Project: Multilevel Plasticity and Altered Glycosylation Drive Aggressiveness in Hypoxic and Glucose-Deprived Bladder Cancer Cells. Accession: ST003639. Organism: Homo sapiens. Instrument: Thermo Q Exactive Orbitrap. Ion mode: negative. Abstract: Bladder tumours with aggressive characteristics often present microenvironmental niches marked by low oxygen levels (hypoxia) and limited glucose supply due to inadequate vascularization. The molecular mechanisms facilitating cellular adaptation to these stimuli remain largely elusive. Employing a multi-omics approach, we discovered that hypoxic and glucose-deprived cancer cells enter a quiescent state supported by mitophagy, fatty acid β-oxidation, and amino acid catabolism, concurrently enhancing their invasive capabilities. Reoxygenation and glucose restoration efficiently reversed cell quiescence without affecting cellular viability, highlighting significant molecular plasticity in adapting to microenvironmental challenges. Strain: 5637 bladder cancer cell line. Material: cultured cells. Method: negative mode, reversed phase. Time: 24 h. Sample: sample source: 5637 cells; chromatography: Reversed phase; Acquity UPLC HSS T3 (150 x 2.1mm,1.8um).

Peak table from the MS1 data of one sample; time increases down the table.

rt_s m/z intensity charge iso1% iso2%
693 1034.680 2.2e5 1 70 -
693 820.559 2.1e5 - - -
693 122.975 1.6e5 - - -
693 85.003 1.5e5 - - -
693 867.554 1.4e5 1 59 -
693 158.959 1.3e5 - - -
693 893.570 1.2e5 1 44 -
693 849.597 9.5e4 - - -
693 817.537 8.9e4 - - -
693 154.984 8.6e4 - - -
693 188.935 7.9e4 - - -
693 125.933 6.3e4 - - -
693 223.028 5.6e4 - - -
694 279.164 3.9e5 1 18 -
694 160.026 2.3e5 - - -
694 124.954 2.2e5 - - -
694 125.899 1.7e5 - - -
694 151.014 1.4e5 - - -
694 201.850 1.4e5 - - -
694 213.964 1.3e5 - - -
694 100.945 8.8e4 - - -
694 101.922 7.1e4 - - -
694 171.900 6.1e4 - - -
694 188.032 5.8e4 - - -
694 158.035 5.7e4 - - -
694 73.969 5.2e4 - - -
694 807.588 5.2e4 - - -
695 123.019 3.9e5 - - -
695 85.998 3.4e5 - - -
695 132.020 3.1e5 - - -
695 371.877 1.2e5 - - -
695 212.033 1.1e5 - - -
695 107.955 1.1e5 - - -
695 112.981 9.3e4 - - -
695 118.049 8.9e4 - - -
695 151.051 8.6e4 - - -
695 121.015 8.1e4 - - -
695 137.994 7.9e4 - - -
695 157.026 6.6e4 - - -
695 737.539 6.1e4 - - -
695 241.820 5.9e4 - - -
695 212.979 4.9e4 - - -
696 822.573 3.0e5 1 28 -
696 176.021 2.7e5 - - -
696 131.036 2.4e5 - - -
696 191.892 1.9e5 - - -
696 269.249 1.9e5 - - -
696 184.037 1.6e5 - - -
696 141.917 1.6e5 - - -
696 118.011 1.6e5 - - -
696 197.921 1.5e5 - - -
696 248.960 1.5e5 - - -
696 186.914 1.2e5 - - -
696 155.001 1.2e5 - - -
696 244.986 1.1e5 - - -
696 152.009 1.1e5 - - -
696 177.016 1.0e5 - - -
696 796.551 1.0e5 - - -
696 248.986 9.9e4 - - -
696 97.930 9.7e4 - - -
696 765.562 9.4e4 - - -
696 125.923 9.0e4 - - -
696 180.016 8.8e4 - - -
696 135.019 8.6e4 - - -
696 131.023 7.8e4 - - -
696 156.031 7.6e4 - - -
696 195.922 7.2e4 - - -
696 239.823 7.1e4 - - -
696 155.924 7.0e4 - - -
696 202.037 6.8e4 - - -
696 119.024 6.7e4 - - -
696 201.877 6.6e4 - - -
696 145.051 6.5e4 - - -
696 146.960 6.0e4 - - -
696 146.987 5.7e4 - - -
696 268.780 4.8e4 - - -
696 125.966 4.6e4 - - -
696 203.033 4.3e4 - - -
698 145.015 4.9e5 - - -
698 136.998 4.9e5 - - -
698 133.999 4.3e5 - - -
698 819.554 4.3e5 - - -
698 100.925 3.8e5 - - -
698 196.011 2.6e5 - - -
698 211.988 2.5e5 - - -
698 98.948 2.0e5 - - -
698 161.010 1.9e5 - - -
698 199.850 1.9e5 - - -
698 131.990 1.7e5 - - -
698 158.918 1.6e5 - - -
698 291.928 1.4e5 - - -
698 206.989 1.4e5 - - -
698 183.042 1.3e5 - - -
698 202.977 1.2e5 - - -
698 107.919 1.2e5 - - -
698 136.985 1.1e5 - - -
698 219.984 1.1e5 - - -
698 188.021 1.0e5 - - -
698 175.026 9.9e4 - - -
698 191.021 7.7e4 - - -
698 211.026 7.0e4 - - -
698 102.009 5.1e4 - - -
698 148.999 5.1e4 - - -
699 121.003 5.6e5 - - -
699 236.980 5.4e5 - - -
699 149.976 4.4e5 - - -
699 119.012 3.6e5 - - -
699 162.982 3.0e5 - - -
699 200.021 2.9e5 - - -
699 174.982 2.7e5 - - -
699 141.020 2.4e5 - - -
699 218.906 2.2e5 - - -
699 118.992 2.0e5 - - -
699 186.982 1.6e5 - - -
699 168.989 1.6e5 - - -
699 249.971 1.4e5 - - -
699 208.984 1.3e5 - - -
699 107.035 1.3e5 - - -
699 160.015 1.2e5 - - -
699 183.031 1.2e5 - - -
699 276.995 1.2e5 - - -
699 158.987 1.1e5 - - -
699 176.010 1.0e5 - - -
699 115.944 8.9e4 - - -
699 155.036 8.2e4 - - -
699 251.009 7.5e4 - - -
699 262.829 7.5e4 - - -
699 199.037 7.4e4 - - -
699 173.010 6.4e4 - - -
699 171.031 6.2e4 - - -
699 195.070 6.1e4 - - -
699 164.980 5.8e4 - - -
699 228.001 5.7e4 - - -
699 172.015 5.4e4 - - -
699 294.983 4.9e4 - - -
700 105.919 6.0e5 - - -
700 123.934 5.8e5 - - -
700 117.020 4.6e5 - - -
700 192.883 4.6e5 - - -
700 112.998 4.4e5 - - -
700 160.002 4.0e5 - - -
700 126.904 3.8e5 - - -
700 222.856 3.5e5 - - -
700 224.856 3.1e5 - - -
700 268.051 2.9e5 - - -
700 209.085 2.9e5 - - -
700 369.879 2.8e5 - - -
700 144.020 2.6e5 - - -
700 252.073 2.5e5 - - -
700 170.010 2.5e5 - - -
700 186.017 2.4e5 - - -
700 258.982 2.2e5 - - -
700 159.031 1.8e5 - - -
700 274.977 1.6e5 - - -
700 223.865 1.5e5 - - -
700 223.985 1.5e5 - - -
700 133.015 1.4e5 - - -
700 116.025 1.3e5 - - -
700 182.874 1.2e5 - - -
700 194.011 1.2e5 - - -
700 110.933 1.1e5 - - -
700 197.008 1.1e5 - - -
700 197.033 1.0e5 - - -
700 119.001 1.0e5 - - -
700 336.974 1.0e5 - - -
700 215.983 9.2e4 - - -
700 101.923 9.1e4 - - -
700 194.022 8.9e4 - - -
700 160.996 8.8e4 - - -
700 281.981 8.7e4 - - -
700 230.987 8.5e4 - - -
700 255.837 8.4e4 - - -
700 147.997 7.8e4 - - -
700 101.982 7.6e4 - - -
700 163.026 7.6e4 - - -
700 233.033 7.2e4 - - -
700 270.801 6.8e4 - - -
700 315.983 6.6e4 - - -
700 218.986 6.6e4 - - -
700 168.020 6.6e4 - - -
700 192.031 6.6e4 - - -
700 163.003 6.4e4 - - -
700 259.814 6.4e4 - - -
700 468.974 6.3e4 - - -
700 373.097 6.2e4 - - -
700 184.015 6.2e4 - - -
700 222.006 5.9e4 - - -
700 131.915 5.4e4 - - -
700 195.032 5.1e4 - - -
702 351.186 5.8e5 - - -
702 251.096 5.3e5 - - -
702 236.097 3.0e5 - - -
702 103.920 2.6e5 - - -
702 277.185 2.5e5 - - -
702 123.973 2.3e5 - - -
702 223.101 1.9e5 - - -
702 347.991 1.7e5 - - -
702 136.001 1.6e5 - - -
702 426.969 1.4e5 - - -
702 189.005 8.8e4 - - -
702 252.079 8.1e4 - - -
702 252.975 7.8e4 - - -
702 204.067 7.2e4 - - -
702 141.878 7.1e4 - - -
702 101.947 6.7e4 - - -
702 261.814 5.7e4 - - -
703 251.133 6.8e4 - - -
703 237.117 6.4e4 - - -
703 209.033 5.3e4 - - -
704 323.154 1.1e5 - - -
704 102.923 8.1e4 - - -
704 146.020 7.6e4 - - -
704 887.517 5.9e4 - - -
704 133.001 5.6e4 - - -
706 307.156 4.0e5 1 20 -
706 333.281 2.8e5 - - -
706 295.265 2.0e5 - - -
706 293.141 1.1e5 - - -
706 352.189 1.1e5 - - -
706 134.899 8.5e4 - - -
706 285.993 7.7e4 - - -
706 337.170 7.6e4 - - -
706 200.033 5.2e4 - - -
706 201.906 5.1e4 - - -
706 350.942 4.9e4 - - -
707 792.532 1.4e5 - - -
707 148.025 6.4e4 - - -
708 280.984 7.0e4 - - -
708 379.217 4.3e4 - - -
710 132.923 3.1e5 - - -
710 129.019 2.3e5 - - -
710 267.145 2.3e5 - - -
710 555.275 2.1e5 1 36 -
710 125.899 1.7e5 - - -
710 249.154 8.6e4 - - -
711 169.877 4.4e5 - - -
711 159.975 3.8e5 1 9 -
711 115.003 3.3e5 - - -
711 209.013 3.2e5 - - -
711 117.918 1.6e5 - - -
711 216.854 9.8e4 - - -
711 118.932 8.1e4 - - -
711 116.933 7.4e4 - - -
711 335.191 7.3e4 - - -
711 180.981 7.1e4 - - -
711 164.961 7.1e4 - - -
711 154.965 6.2e4 - - -
711 117.924 5.4e4 - - -
711 138.859 5.1e4 - - -
711 101.933 4.7e4 - - -
711 153.868 4.4e4 - - -
712 168.981 6.6e4 - - -
712 134.852 5.8e4 - - -
712 116.923 5.5e4 - - -
713 606.382 1.6e5 - - -
713 133.923 4.4e4 - - -
713 182.996 4.4e4 - - -
715 157.900 2.6e5 - - -
715 194.997 1.5e5 - - -
715 156.991 6.9e4 - - -
715 116.933 6.5e4 - - -
715 366.986 6.4e4 - - -
715 130.943 5.8e4 - - -
716 1048.696 2.9e5 1 64 -
716 421.228 1.7e5 - - -
716 313.098 5.2e4 - - -
716 259.814 4.7e4 - - -
716 163.911 4.4e4 - - -
717 134.890 8.9e4 - - -
717 116.924 7.7e4 - - -
717 328.185 6.2e4 - - -
719 128.996 1.8e5 - - -
719 339.328 1.5e5 - - -
719 136.996 1.0e5 - - -
719 273.021 4.8e4 - - -
719 150.030 4.3e4 - - -
720 313.079 7.9e4 - - -
720 531.275 6.1e4 - - -
720 337.185 5.4e4 - - -
721 459.328 1.9e5 1 40 -
721 572.466 1.7e5 - - -
721 522.324 9.3e4 - - -
721 185.033 4.8e4 - - -
723 367.359 2.0e5 1 30 -
723 393.375 1.1e5 - - -
723 152.986 6.8e4 - - -
723 269.213 5.9e4 - - -
723 557.291 5.0e4 - - -
724 397.228 5.1e5 1 20 -
724 291.201 2.6e5 1 18 -
724 116.933 6.7e4 - - -
725 441.254 2.3e5 - - -
725 365.344 2.2e5 1 29 -
725 876.579 6.8e4 - - -
725 863.568 5.9e4 - - -
725 850.563 5.9e4 - - -
725 765.561 5.2e4 - - -
725 763.571 4.3e4 - - -
727 349.207 2.3e5 - - -
727 653.304 1.5e5 1 33 -
727 507.275 6.1e4 - - -
727 800.548 6.0e4 - - -
727 143.907 5.2e4 - - -
727 823.576 4.8e4 - - -
727 379.217 4.2e4 - - -
728 183.992 2.0e5 - - -
728 464.696 5.3e4 - - -
728 525.324 5.2e4 - - -
731 140.980 2.3e5 - - -
731 256.237 7.3e4 - - -
731 158.990 6.5e4 - - -
731 268.006 5.2e4 - - -
732 156.991 5.8e4 - - -
732 486.286 5.6e4 - - -
734 197.004 2.0e5 - - -
734 529.307 7.2e4 - - -
734 748.570 4.8e4 - - -
734 877.582 4.2e4 - - -
736 128.996 1.7e5 - - -
736 303.201 1.4e5 - - -
736 282.063 8.9e4 - - -
736 774.537 8.6e4 - - -
736 533.291 6.2e4 - - -
736 742.542 5.3e4 - - -
736 775.550 5.1e4 - - -
736 219.051 5.0e4 - - -
736 150.030 4.8e4 - - -
736 112.989 4.6e4 - - -
736 118.019 4.3e4 - - -
737 225.036 2.4e5 - - -
737 307.196 1.9e5 - - -
737 147.962 5.2e4 - - -
738 116.933 8.2e4 - - -
738 148.026 4.9e4 - - -
738 196.853 4.9e4 - - -
738 138.859 4.8e4 - - -
738 145.051 4.6e4 - - -
740 351.253 2.1e5 - - -
740 149.010 8.4e4 - - -
740 341.223 8.3e4 - - -
740 156.991 6.2e4 - - -
741 368.243 4.5e5 1 25 -
741 379.253 4.5e5 1 22 -
741 567.538 3.7e5 1 51 -
741 235.989 3.0e5 - - -
741 459.328 2.9e5 1 42 -
741 174.036 2.6e5 - - -
741 319.242 2.0e5 - - -
741 138.970 1.6e5 - - -
741 467.262 1.6e5 - - -
741 420.336 1.2e5 - - -
741 505.334 1.1e5 - - -
741 161.058 6.9e4 - - -
741 230.140 5.6e4 - - -
741 182.997 4.7e4 - - -
742 429.335 1.5e5 - - -
742 254.066 1.2e5 - - -
742 223.029 7.3e4 - - -
742 150.042 6.5e4 - - -
742 173.829 5.5e4 - - -
742 194.856 5.0e4 - - -
744 412.344 2.1e5 1 23 -
744 402.315 7.7e4 - - -
744 116.933 7.6e4 - - -
744 110.975 5.4e4 - - -
745 246.805 5.0e4 - - -
746 391.360 4.7e4 - - -
748 229.998 6.0e4 - - -
748 850.562 4.4e4 - - -
748 229.970 4.2e4 - - -
749 279.234 5.9e4 - - -
750 527.720 7.3e4 - - -
750 156.991 6.5e4 - - -
750 409.228 5.0e4 - - -
750 749.533 5.0e4 - - -
750 420.244 4.2e4 - - -
752 571.471 3.0e5 - - -
752 572.484 2.3e5 1 43 31
752 582.512 1.3e5 1 39 -
752 522.324 8.0e4 - - -
752 133.051 6.1e4 - - -
752 507.200 5.0e4 - - -
752 828.580 5.0e4 - - -
753 544.452 8.6e4 - - -
753 483.274 8.4e4 - - -
753 554.481 5.5e4 - - -
753 479.200 5.2e4 - - -
753 888.570 5.1e4 - - -
753 353.217 5.1e4 - - -
754 380.687 5.6e4 - - -
757 393.197 4.6e4 - - -
757 748.571 4.5e4 - - -
758 148.906 4.5e5 - - -
758 494.192 5.8e4 - - -
759 381.233 3.7e5 1 22 -
759 222.006 8.2e4 - - -
759 182.980 5.3e4 - - -
759 141.917 4.7e4 - - -
759 893.569 4.4e4 - - -
761 208.984 5.0e4 - - -
